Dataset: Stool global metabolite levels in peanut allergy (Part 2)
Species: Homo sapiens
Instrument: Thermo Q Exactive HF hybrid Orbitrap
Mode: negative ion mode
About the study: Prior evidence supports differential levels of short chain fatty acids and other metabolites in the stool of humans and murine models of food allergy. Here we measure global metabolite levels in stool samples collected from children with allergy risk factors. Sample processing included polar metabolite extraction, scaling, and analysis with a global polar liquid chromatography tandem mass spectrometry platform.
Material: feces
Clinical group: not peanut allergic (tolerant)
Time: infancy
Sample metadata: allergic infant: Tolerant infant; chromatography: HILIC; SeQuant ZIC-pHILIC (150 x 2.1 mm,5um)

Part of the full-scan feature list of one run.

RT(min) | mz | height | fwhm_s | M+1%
8.21 | 119.0110 | 8.4e4 | 15 | -
8.21 | 247.0626 | 8.2e4 | 9 | -
8.21 | 159.1137 | 8.1e4 | 16 | -
8.21 | 159.0413 | 7.5e4 | 18 | -
8.21 | 101.0289 | 6.7e4 | 11 | -
8.21 | 148.0761 | 5.8e4 | 15 | -
8.21 | 148.0111 | 5.6e4 | 13 | -
8.21 | 363.1104 | 5.4e4 | 12 | -
8.21 | 137.0642 | 4.4e4 | 15 | -
8.21 | 291.0754 | 3.8e4 | 8 | -
8.24 | 263.0344 | 1.8e5 | 12 | -
8.24 | 173.0562 | 1.5e5 | 15 | -
8.24 | 93.0447 | 1.3e5 | 12 | -
8.24 | 277.0734 | 1.1e5 | 9 | -
8.24 | 101.0234 | 1.0e5 | 12 | -
8.24 | 338.0728 | 8.8e4 | 15 | -
8.24 | 335.0618 | 8.3e4 | 32 | -
8.24 | 90.0268 | 7.1e4 | 20 | -
8.24 | 135.0655 | 6.6e4 | 13 | -
8.24 | 129.0550 | 5.9e4 | 12 | -
8.24 | 329.0662 | 5.7e4 | 9 | -
8.24 | 181.0588 | 5.5e4 | 9 | -
8.24 | 347.0786 | 5.0e4 | 7 | -
8.24 | 129.0912 | 4.8e4 | 13 | -
8.24 | 424.1395 | 4.2e4 | 9 | -
8.26 | 225.0641 | 2.4e5 | 20 | 16
8.26 | 216.0985 | 1.3e5 | 11 | -
8.26 | 203.1338 | 1.0e5 | 15 | -
8.26 | 95.9791 | 8.1e4 | 37 | -
8.26 | 143.0708 | 6.6e4 | 23 | -
8.26 | 113.0235 | 6.2e4 | 11 | -
8.26 | 379.0880 | 5.8e4 | 11 | -
8.26 | 317.0681 | 4.8e4 | 9 | -
8.26 | 125.9901 | 4.5e4 | 9 | -
8.26 | 272.9720 | 4.3e4 | 9 | -
8.29 | 188.9935 | 1.6e5 | 15 | -
8.29 | 159.0402 | 9.8e4 | 21 | -
8.29 | 91.0388 | 6.4e4 | 36 | -
8.29 | 249.0072 | 6.1e4 | 13 | -
8.29 | 407.1723 | 4.5e4 | 17 | -
8.31 | 317.0181 | 1.6e5 | 13 | -
8.31 | 125.0161 | 1.4e5 | 15 | -
8.31 | 259.1298 | 9.6e4 | 33 | -
8.31 | 167.0343 | 8.8e4 | 16 | -
8.31 | 174.0164 | 5.8e4 | 13 | -
8.31 | 265.0567 | 5.2e4 | 16 | -
8.31 | 130.0503 | 4.9e4 | 26 | -
8.31 | 129.0550 | 4.8e4 | 14 | -
8.31 | 76.9690 | 4.2e4 | 30 | -
8.31 | 257.0972 | 4.1e4 | 17 | -
8.33 | 188.9919 | 1.2e5 | 9 | -
8.33 | 351.1042 | 1.1e5 | 16 | -
8.33 | 111.0191 | 9.0e4 | 19 | -
8.33 | 131.0342 | 7.5e4 | 16 | -
8.33 | 99.0077 | 6.8e4 | 10 | -
8.33 | 182.0565 | 5.9e4 | 16 | -
8.33 | 204.0794 | 5.4e4 | 17 | -
8.33 | 174.0589 | 5.2e4 | 38 | -
8.33 | 108.0494 | 4.4e4 | 7 | -
8.33 | 111.0075 | 3.8e4 | 29 | -
8.36 | 112.0507 | 1.5e5 | 34 | -
8.36 | 203.0294 | 9.6e4 | 19 | -
8.36 | 101.0599 | 7.2e4 | 35 | -
8.36 | 218.0471 | 6.9e4 | 24 | -
8.36 | 172.0972 | 5.1e4 | 27 | -
8.36 | 303.0394 | 4.0e4 | 11 | -
8.38 | 197.0814 | 2.4e5 | 14 | 10
8.38 | 206.0817 | 7.7e4 | 13 | -
8.38 | 173.0565 | 7.3e4 | 7 | -
8.38 | 380.1673 | 6.4e4 | 11 | -
8.38 | 485.1169 | 6.1e4 | 33 | -
8.38 | 323.0980 | 5.4e4 | 19 | -
8.38 | 85.0284 | 5.1e4 | 55 | -
8.38 | 381.0670 | 5.0e4 | 13 | -
8.38 | 113.0235 | 4.5e4 | 20 | -
8.38 | 333.0933 | 4.1e4 | 13 | -
8.38 | 221.9730 | 3.8e4 | 22 | -
8.41 | 207.0505 | 2.3e5 | 14 | 8
8.41 | 346.0810 | 2.0e5 | 12 | 12
8.41 | 189.0867 | 1.8e5 | 18 | -
8.41 | 91.0391 | 7.3e4 | 18 | -
8.41 | 371.0827 | 5.0e4 | 16 | -
8.41 | 347.0730 | 4.1e4 | 9 | -
8.43 | 215.0669 | 1.6e5 | 12 | 11
8.43 | 254.0152 | 1.6e5 | 23 | -
8.43 | 279.0986 | 1.4e5 | 16 | 13
8.43 | 226.5605 | 1.2e5 | 19 | 22
8.43 | 189.0698 | 1.2e5 | 18 | -
8.43 | 175.0242 | 9.3e4 | 18 | -
8.43 | 172.0069 | 6.2e4 | 15 | -
8.43 | 221.0663 | 5.9e4 | 11 | -
8.43 | 376.1357 | 5.7e4 | 11 | -
8.43 | 94.9626 | 4.7e4 | 32 | -
8.43 | 135.0656 | 4.2e4 | 27 | -
8.43 | 115.0393 | 4.1e4 | 30 | -
8.45 | 99.0078 | 1.3e5 | 17 | -
8.45 | 71.0127 | 9.6e4 | 55 | -
8.45 | 412.1282 | 8.6e4 | 16 | -
8.45 | 265.0927 | 8.4e4 | 18 | -
8.45 | 236.0788 | 8.0e4 | 18 | -
8.45 | 190.0349 | 7.1e4 | 18 | -
8.45 | 143.0455 | 5.3e4 | 12 | -
8.45 | 122.0531 | 5.2e4 | 9 | -
8.45 | 348.0970 | 4.8e4 | 12 | -
8.45 | 111.0080 | 4.6e4 | 16 | -
8.45 | 244.0935 | 4.2e4 | 22 | -
8.45 | 350.1089 | 4.1e4 | 21 | -
8.45 | 142.0503 | 4.1e4 | 11 | -
8.48 | 189.0875 | 1.8e5 | 19 | -
8.48 | 121.0287 | 1.3e5 | 8 | -
8.48 | 277.0245 | 9.0e4 | 15 | -
8.48 | 171.0407 | 8.0e4 | 26 | -
8.48 | 199.0373 | 6.8e4 | 13 | -
8.48 | 309.0995 | 5.3e4 | 19 | -
8.48 | 382.0987 | 5.1e4 | 13 | -
8.48 | 307.0789 | 4.8e4 | 12 | -
8.48 | 349.0523 | 4.1e4 | 13 | -
8.48 | 93.0004 | 4.0e4 | 27 | -
8.51 | 260.0773 | 8.9e4 | 17 | -
8.51 | 400.1459 | 8.5e4 | 16 | -
8.51 | 378.1150 | 7.9e4 | 13 | -
8.51 | 143.0706 | 5.1e4 | 32 | -
8.51 | 179.0995 | 4.8e4 | 15 | -
8.51 | 123.9013 | 4.8e4 | 9 | -
8.51 | 179.0129 | 4.2e4 | 17 | -
8.51 | 219.0806 | 3.9e4 | 19 | -
8.53 | 150.9910 | 2.0e5 | 6 | -
8.53 | 113.0347 | 1.2e5 | 12 | -
8.53 | 261.0614 | 8.5e4 | 18 | -
8.53 | 236.5825 | 7.0e4 | 13 | -
8.53 | 98.0237 | 4.9e4 | 13 | -
8.53 | 179.0984 | 4.8e4 | 19 | -
8.53 | 129.0551 | 4.8e4 | 7 | -
8.53 | 380.1302 | 4.3e4 | 12 | -
8.53 | 288.0736 | 4.1e4 | 11 | -
8.55 | 115.0756 | 9.5e4 | 19 | -
8.55 | 280.0282 | 5.2e4 | 19 | -
8.55 | 76.9691 | 3.8e4 | 13 | -
8.58 | 309.0589 | 1.7e5 | 12 | 12
8.58 | 474.1729 | 1.4e5 | 14 | 27
8.58 | 372.1159 | 1.2e5 | 18 | -
8.58 | 100.0394 | 1.1e5 | 20 | -
8.58 | 216.0874 | 9.2e4 | 30 | -
8.58 | 280.0860 | 8.1e4 | 13 | -
8.58 | 322.0600 | 7.4e4 | 15 | -
8.58 | 278.0702 | 7.2e4 | 30 | -
8.58 | 235.0390 | 6.8e4 | 12 | -
8.58 | 142.0503 | 6.6e4 | 11 | -
8.58 | 467.1602 | 6.3e4 | 18 | -
8.58 | 185.0927 | 5.8e4 | 22 | -
8.60 | 235.0082 | 1.2e5 | 18 | -
8.60 | 325.0413 | 1.2e5 | 15 | -
8.60 | 279.0892 | 1.1e5 | 10 | -
8.60 | 134.0274 | 1.0e5 | 14 | -
8.60 | 158.0454 | 9.4e4 | 14 | -
8.60 | 245.1141 | 9.2e4 | 18 | -
8.60 | 326.0881 | 9.1e4 | 17 | 24
8.60 | 331.0895 | 7.4e4 | 19 | -
8.60 | 341.0724 | 6.5e4 | 15 | -
8.60 | 131.0900 | 6.2e4 | 7 | -
8.60 | 247.1186 | 6.2e4 | 16 | -
8.60 | 220.0822 | 5.6e4 | 17 | -
8.60 | 402.1613 | 4.9e4 | 18 | -
8.60 | 309.1190 | 4.8e4 | 16 | -
8.60 | 544.1606 | 4.8e4 | 27 | -
8.60 | 108.0194 | 4.1e4 | 13 | -
8.63 | 370.1351 | 1.4e5 | 14 | 15
8.63 | 179.0205 | 9.0e4 | 14 | -
8.63 | 131.0706 | 4.6e4 | 17 | -
8.63 | 96.9763 | 4.5e4 | 19 | -
8.65 | 301.0788 | 1.8e5 | 14 | -
8.65 | 93.0441 | 9.5e4 | 12 | -
8.65 | 205.0533 | 7.3e4 | 14 | -
8.67 | 152.0226 | 2.3e5 | 17 | -
8.67 | 372.1510 | 1.6e5 | 11 | 13
8.67 | 228.0986 | 1.2e5 | 18 | -
8.67 | 99.0079 | 4.9e4 | 12 | -
8.67 | 137.1039 | 4.5e4 | 20 | -
8.69 | 214.0214 | 2.2e5 | 21 | 8
8.69 | 180.0522 | 1.1e5 | 15 | -
8.69 | 374.1313 | 6.3e4 | 16 | -
8.69 | 189.0878 | 6.2e4 | 11 | -
8.69 | 172.0976 | 5.3e4 | 24 | -
8.69 | 219.0770 | 4.8e4 | 21 | -
8.69 | 92.0207 | 4.7e4 | 58 | -
8.69 | 327.0655 | 4.6e4 | 18 | -
8.69 | 213.0001 | 4.6e4 | 20 | -
8.69 | 415.0879 | 3.8e4 | 22 | -
8.72 | 151.0582 | 2.0e5 | 10 | -
8.72 | 273.1094 | 1.4e5 | 15 | 16
8.72 | 435.1089 | 9.7e4 | 15 | 20
8.72 | 149.0773 | 7.9e4 | 8 | -
8.72 | 333.0699 | 5.2e4 | 12 | -
8.72 | 271.5766 | 4.2e4 | 27 | -
8.72 | 414.1251 | 3.8e4 | 11 | -
8.72 | 395.0954 | 3.8e4 | 14 | -
8.74 | 176.0562 | 7.2e4 | 15 | -
8.74 | 319.0671 | 5.8e4 | 15 | -
8.74 | 305.0577 | 5.8e4 | 19 | -
8.74 | 131.0900 | 4.2e4 | 14 | -
8.77 | 157.0500 | 1.2e5 | 17 | -
8.77 | 295.1033 | 5.2e4 | 52 | -
8.77 | 89.0086 | 4.7e4 | 10 | -
8.77 | 246.0981 | 4.4e4 | 17 | -
8.77 | 337.0947 | 3.8e4 | 12 | -
8.79 | 219.0983 | 1.1e5 | 32 | 15
8.79 | 239.0924 | 1.1e5 | 15 | -
8.79 | 172.0246 | 1.0e5 | 17 | -
8.79 | 96.9765 | 4.9e4 | 15 | -
8.79 | 132.0659 | 4.3e4 | 22 | -
8.79 | 85.0285 | 3.8e4 | 42 | -
8.81 | 242.0780 | 1.2e5 | 20 | 12
8.81 | 555.1201 | 9.5e4 | 16 | 21
8.81 | 90.0266 | 8.9e4 | 19 | -
8.81 | 115.0756 | 6.9e4 | 19 | -
8.81 | 128.0347 | 6.5e4 | 20 | -
8.81 | 232.0825 | 4.7e4 | 15 | -
8.81 | 113.0234 | 4.2e4 | 11 | -
8.83 | 205.0713 | 9.7e4 | 18 | -
8.83 | 197.0814 | 9.1e4 | 17 | -
8.83 | 116.0345 | 5.6e4 | 16 | -
8.83 | 100.0393 | 4.1e4 | 45 | -
8.85 | 123.9013 | 5.2e4 | 15 | -
8.87 | 90.9703 | 1.9e5 | 62 | -
8.87 | 412.1279 | 7.1e4 | 18 | 16
8.87 | 103.9980 | 5.3e4 | 61 | -
8.87 | 148.0432 | 5.3e4 | 20 | -
8.90 | 87.0441 | 8.3e4 | 62 | -
8.90 | 94.9626 | 4.2e4 | 29 | -
8.92 | 133.0500 | 3.9e4 | 10 | -
8.94 | 242.0515 | 2.4e5 | 19 | -
8.94 | 367.1051 | 1.3e5 | 20 | 11
8.94 | 204.0298 | 5.3e4 | 18 | -
8.94 | 113.0236 | 4.5e4 | 12 | -
8.96 | 108.0495 | 1.9e5 | 11 | -
8.96 | 143.1070 | 1.3e5 | 30 | -
8.96 | 337.1040 | 4.4e4 | 21 | -
8.96 | 122.9668 | 4.3e4 | 14 | -
8.96 | 305.0513 | 3.9e4 | 18 | -
8.98 | 157.0864 | 1.1e5 | 13 | -
9.01 | 143.0456 | 2.2e5 | 14 | -
9.01 | 143.0708 | 5.1e4 | 30 | -
9.03 | 168.0774 | 7.0e4 | 12 | -
9.06 | 161.0449 | 1.6e5 | 32 | -
9.06 | 204.0873 | 1.3e5 | 13 | -
9.06 | 111.0190 | 1.1e5 | 21 | -
9.06 | 270.0440 | 9.3e4 | 13 | -
9.06 | 128.0709 | 8.6e4 | 12 | -
9.06 | 366.0756 | 7.4e4 | 18 | 16
9.06 | 131.0343 | 6.9e4 | 42 | -
9.06 | 142.0503 | 6.7e4 | 32 | -
9.06 | 91.0389 | 4.9e4 | 23 | -
9.06 | 276.1088 | 4.2e4 | 16 | -
9.06 | 280.1035 | 3.9e4 | 14 | -
9.09 | 116.0477 | 2.2e5 | 5 | -
9.09 | 413.1411 | 7.7e4 | 10 | -
9.09 | 132.0295 | 7.7e4 | 13 | -
9.09 | 232.0645 | 6.4e4 | 17 | -
9.09 | 168.0769 | 5.0e4 | 17 | -
9.11 | 95.9791 | 7.1e4 | 33 | -
9.11 | 128.0346 | 6.8e4 | 21 | -
9.11 | 261.0615 | 6.5e4 | 19 | -
9.11 | 122.9668 | 5.3e4 | 22 | -
9.11 | 113.0236 | 4.3e4 | 19 | -
9.14 | 248.0595 | 6.9e4 | 13 | -
9.14 | 96.9764 | 4.0e4 | 12 | -
9.14 | 131.0900 | 3.9e4 | 27 | -
9.16 | 191.0556 | 1.5e5 | 26 | -
9.16 | 222.0404 | 1.5e5 | 18 | 12
9.16 | 166.9568 | 7.9e4 | 42 | -
9.16 | 128.0711 | 7.0e4 | 7 | -
9.16 | 123.9013 | 6.2e4 | 21 | -
9.16 | 101.0597 | 6.0e4 | 61 | -
9.16 | 323.0738 | 5.9e4 | 18 | -
9.16 | 129.0549 | 4.7e4 | 20 | -
9.16 | 91.0390 | 4.6e4 | 19 | -
9.16 | 117.0185 | 4.1e4 | 27 | -
9.16 | 189.0399 | 3.9e4 | 24 | -
9.16 | 389.0869 | 3.8e4 | 12 | -
9.16 | 359.1197 | 3.8e4 | 6 | -
9.18 | 351.0931 | 1.1e5 | 13 | -
9.18 | 400.1458 | 9.3e4 | 18 | -
9.18 | 293.0686 | 8.6e4 | 11 | -
9.18 | 170.9880 | 7.6e4 | 9 | -
9.18 | 179.0115 | 6.7e4 | 15 | -
9.18 | 342.1188 | 6.3e4 | 14 | -
9.18 | 149.0112 | 5.9e4 | 9 | -
9.18 | 171.1385 | 5.8e4 | 57 | -
9.18 | 394.1351 | 5.3e4 | 10 | -
9.18 | 329.1087 | 4.7e4 | 25 | -
9.18 | 357.1037 | 4.5e4 | 18 | -
9.18 | 405.1150 | 4.5e4 | 13 | -
9.18 | 150.0223 | 4.4e4 | 4 | -
9.18 | 355.1244 | 4.3e4 | 14 | -
9.18 | 188.9388 | 4.0e4 | 30 | -
9.18 | 411.1256 | 3.9e4 | 18 | -
9.18 | 383.1305 | 3.8e4 | 13 | -
9.20 | 115.0757 | 8.9e4 | 20 | -
9.20 | 109.0284 | 8.7e4 | 6 | -
9.20 | 106.0216 | 8.6e4 | 10 | -
9.20 | 179.0984 | 6.4e4 | 16 | -
9.23 | 219.0506 | 2.2e5 | 18 | 10
9.23 | 244.0936 | 1.7e5 | 16 | 5
9.23 | 127.0392 | 1.2e5 | 11 | -
9.23 | 171.0692 | 1.1e5 | 7 | -
9.23 | 145.0610 | 7.0e4 | 19 | -
9.23 | 105.0375 | 6.9e4 | 11 | -
9.23 | 337.0948 | 5.8e4 | 17 | -
9.23 | 94.9961 | 4.6e4 | 24 | -
9.26 | 282.0843 | 1.6e5 | 17 | 10
9.26 | 392.1197 | 1.6e5 | 16 | 15
9.26 | 354.1052 | 9.9e4 | 23 | -
9.26 | 111.0191 | 8.9e4 | 13 | -
9.26 | 145.0613 | 8.3e4 | 20 | -
9.26 | 370.1352 | 8.2e4 | 18 | -
9.26 | 208.5330 | 7.9e4 | 26 | -
9.26 | 173.0561 | 6.9e4 | 13 | -
9.26 | 281.0875 | 6.6e4 | 18 | -
9.26 | 131.0454 | 6.5e4 | 10 | -
9.26 | 212.0233 | 5.3e4 | 13 | -
9.26 | 129.0549 | 4.9e4 | 32 | -
9.26 | 346.1328 | 4.8e4 | 14 | 15
9.26 | 418.0750 | 4.3e4 | 25 | -
9.28 | 180.0330 | 1.7e5 | 14 | -
9.28 | 88.0393 | 1.4e5 | 49 | -
9.28 | 109.0285 | 1.4e5 | 10 | -
9.28 | 215.0556 | 9.7e4 | 16 | -
9.28 | 96.9688 | 8.8e4 | 16 | -
9.28 | 103.0392 | 6.6e4 | 76 | -
9.28 | 376.0916 | 4.8e4 | 16 | -
9.28 | 510.2026 | 4.8e4 | 23 | -
9.28 | 92.0207 | 4.5e4 | 36 | -
9.28 | 145.0499 | 4.2e4 | 11 | -
9.28 | 178.0340 | 4.1e4 | 13 | -
9.30 | 170.9891 | 8.8e4 | 8 | -
9.30 | 90.0267 | 6.7e4 | 54 | -
9.30 | 149.0121 | 5.6e4 | 14 | -
9.30 | 386.1301 | 4.7e4 | 16 | -
9.32 | 398.1302 | 1.5e5 | 19 | -
9.32 | 129.0186 | 8.9e4 | 20 | -
9.32 | 150.0224 | 8.5e4 | 13 | -
9.32 | 89.0080 | 6.6e4 | 29 | -
9.32 | 259.1188 | 6.3e4 | 14 | -
9.32 | 173.0562 | 6.1e4 | 6 | -
9.32 | 94.9627 | 4.9e4 | 55 | -
9.32 | 302.1147 | 4.7e4 | 13 | -
9.32 | 122.9668 | 4.3e4 | 9 | -
9.32 | 284.0816 | 3.8e4 | 13 | -
9.35 | 87.0077 | 1.9e5 | 26 | -
9.35 | 121.0285 | 1.2e5 | 12 | -
9.35 | 171.0404 | 9.8e4 | 16 | -
9.35 | 143.0344 | 4.9e4 | 14 | -
9.37 | 87.0439 | 8.7e4 | 83 | -
9.37 | 154.0479 | 7.2e4 | 12 | -
9.37 | 103.9979 | 6.9e4 | 29 | -
9.37 | 344.0830 | 6.3e4 | 19 | -
9.37 | 74.9896 | 4.7e4 | 82 | -
9.40 | 120.0690 | 2.2e5 | 13 | -
9.40 | 323.0981 | 2.1e5 | 23 | -
9.40 | 283.0686 | 2.0e5 | 14 | -
9.40 | 201.1240 | 1.8e5 | 16 | -
9.40 | 180.0153 | 1.6e5 | 16 | -
9.40 | 259.1297 | 1.2e5 | 24 | -
9.40 | 317.0607 | 9.8e4 | 13 | -
9.40 | 216.0985 | 8.8e4 | 12 | -
9.40 | 111.0190 | 7.4e4 | 12 | -
9.40 | 147.0293 | 5.1e4 | 23 | -
9.40 | 151.0395 | 5.0e4 | 29 | -
9.40 | 122.9749 | 4.6e4 | 17 | -
9.40 | 176.9983 | 4.3e4 | 9 | -
9.40 | 213.0762 | 3.8e4 | 23 | -
9.40 | 211.1083 | 3.8e4 | 31 | -
9.42 | 185.0813 | 9.7e4 | 14 | -
9.42 | 142.0503 | 9.7e4 | 29 | -
9.42 | 157.0500 | 8.4e4 | 13 | -
9.42 | 160.0607 | 6.5e4 | 12 | -
9.42 | 325.0945 | 5.0e4 | 14 | -
9.42 | 115.0522 | 5.0e4 | 10 | -
9.42 | 409.1546 | 4.8e4 | 9 | -
9.42 | 159.0294 | 4.6e4 | 10 | -
9.45 | 200.0559 | 1.9e5 | 18 | -
9.45 | 121.0286 | 1.4e5 | 14 | -
9.45 | 170.9963 | 1.2e5 | 13 | -
9.45 | 453.1447 | 8.3e4 | 18 | 26
9.45 | 148.0430 | 6.4e4 | 29 | -
9.45 | 123.9013 | 6.0e4 | 22 | -
9.45 | 103.9981 | 5.6e4 | 18 | -
9.45 | 198.0378 | 4.2e4 | 13 | -
9.45 | 327.0718 | 4.2e4 | 10 | -
9.45 | 266.1245 | 4.0e4 | 9 | -
9.47 | 205.0825 | 1.6e5 | 16 | -
9.47 | 154.0139 | 1.2e5 | 15 | -
9.47 | 190.0716 | 8.7e4 | 13 | -
9.47 | 214.0565 | 7.8e4 | 9 | -
9.47 | 300.0392 | 7.3e4 | 50 | -
9.47 | 314.0726 | 7.2e4 | 14 | -
9.47 | 205.0285 | 5.8e4 | 16 | -
9.47 | 168.0771 | 4.4e4 | 13 | -
9.47 | 353.1200 | 4.0e4 | 9 | -
9.47 | 105.9350 | 3.9e4 | 13 | -
